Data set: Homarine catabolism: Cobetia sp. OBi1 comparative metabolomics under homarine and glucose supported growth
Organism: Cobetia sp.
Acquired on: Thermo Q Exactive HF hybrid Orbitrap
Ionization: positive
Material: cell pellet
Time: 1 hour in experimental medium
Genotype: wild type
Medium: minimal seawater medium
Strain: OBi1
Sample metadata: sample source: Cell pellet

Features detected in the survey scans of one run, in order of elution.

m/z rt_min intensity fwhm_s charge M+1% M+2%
156.138 20.82 7.7e3 21 - - -
107.967 20.83 1.6e4 222 - - -
120.091 20.83 1.4e4 548 - - -
311.945 20.83 9.4e3 58 - - -
244.934 20.87 9.1e3 46 - - -
218.936 20.92 2.5e4 327 - - -
252.916 20.92 1.1e4 97 - - -
420.332 20.92 8.7e3 47 - - -
335.945 20.92 7.8e3 33 - - -
158.118 20.92 7.7e3 9 - - -
151.035 20.94 3.7e4 230 - - -
300.885 20.94 1.1e4 211 - - -
401.887 20.94 9.0e3 7 - - -
364.881 20.94 8.9e3 91 - - -
116.127 20.96 1.0e4 129 - - -
402.884 20.96 8.4e3 31 - - -
268.893 20.98 9.3e3 85 - - -
240.919 21.01 1.8e4 177 - - -
187.978 21.01 8.8e3 145 - - -
198.944 21.03 1.1e4 131 - - -
198.950 21.10 1.4e4 171 - - -
158.922 21.10 8.2e3 108 - - -
97.992 21.12 5.5e4 381 - - -
137.050 21.12 1.4e4 139 - - -
437.925 21.12 8.0e3 82 - - -
274.910 21.19 1.0e4 165 - - -
222.966 21.24 1.7e4 31 - - -
336.859 21.26 9.9e3 50 - - -
300.943 21.26 9.4e3 77 - - -
79.990 21.28 8.2e3 69 - - -
259.916 21.29 1.1e4 54 - - -
97.051 21.33 1.1e4 24 - - -
209.154 21.33 8.3e3 52 - - -
70.041 21.33 7.9e3 15 - - -
180.159 21.35 5.2e4 635 - - -
120.056 21.35 2.2e4 21 - - -
144.081 21.35 1.2e4 15 - - -
106.065 21.35 1.1e4 16 - - -
114.559 21.35 8.5e3 60 - - -
162.929 21.36 1.8e4 130 - - -
120.081 21.36 8.8e3 38 - - -
179.010 21.36 8.7e3 45 - - -
181.939 21.40 8.0e3 51 - - -
108.045 21.40 7.8e3 9 - - -
229.199 21.41 1.3e4 137 - - -
147.984 21.43 3.9e4 628 - - -
280.984 21.43 1.4e4 174 - - -
166.046 21.47 1.7e4 106 - - -
230.085 21.48 7.9e3 44 - - -
169.046 21.50 9.2e3 92 - - -
148.112 21.50 8.8e3 26 - - -
130.098 21.50 8.0e3 46 - - -
122.060 21.50 7.9e3 60 - - -
496.871 21.52 8.9e3 27 - - -
165.067 21.54 7.6e4 454 - - -
453.880 21.54 8.8e3 38 - - -
156.150 21.54 8.4e3 16 - - -
370.982 21.57 1.3e4 140 - - -
188.942 21.59 1.7e4 148 - - -
199.041 21.59 8.0e3 26 - - -
132.965 21.61 4.0e4 257 - - -
226.937 21.61 2.8e4 167 - - -
96.958 21.61 1.1e4 172 - - -
156.077 21.61 8.6e3 40 - - -
224.100 21.61 8.4e3 67 - - -
78.956 21.62 5.8e4 370 - - -
119.040 21.62 3.1e4 150 - - -
191.164 21.62 8.0e3 48 - - -
98.985 21.64 7.9e3 21 - - -
137.984 21.67 4.4e4 182 - - -
378.901 21.67 2.0e4 81 - - -
140.021 21.67 1.4e4 260 - - -
165.030 21.67 8.6e3 65 - - -
351.937 21.69 2.1e4 150 - - -
438.842 21.69 1.4e4 46 - - -
311.945 21.69 8.2e3 18 - - -
92.071 21.76 6.2e4 222 - - -
161.050 21.78 4.4e4 124 - - -
198.001 21.78 2.9e4 131 - - -
197.017 21.78 2.7e4 130 - - -
226.180 21.78 1.2e4 48 - - -
167.013 21.78 1.1e4 170 - - -
536.863 21.80 1.2e4 90 - - -
183.078 21.80 9.0e3 32 - - -
195.974 21.80 7.8e3 65 - - -
373.945 21.81 1.2e4 91 - - -
241.155 21.81 9.4e3 158 - - -
161.096 21.83 8.8e3 105 - - -
130.967 21.85 8.3e4 248 - - -
184.920 21.85 2.3e4 211 - - -
181.031 21.87 1.7e4 129 - - -
447.926 21.87 8.1e3 62 - - -
274.944 21.87 8.0e3 7 - - -
174.001 21.87 8.0e3 7 - - -
257.968 21.93 8.5e3 124 - - -
256.984 21.93 8.1e3 22 - - -
100.051 21.97 8.2e4 4 - - -
143.082 21.97 7.8e4 4 - - -
108.056 21.97 7.7e4 4 - - -
139.086 21.97 7.0e4 5 - - -
90.055 21.97 5.3e4 4 - - -
134.071 21.97 5.2e4 6 - - -
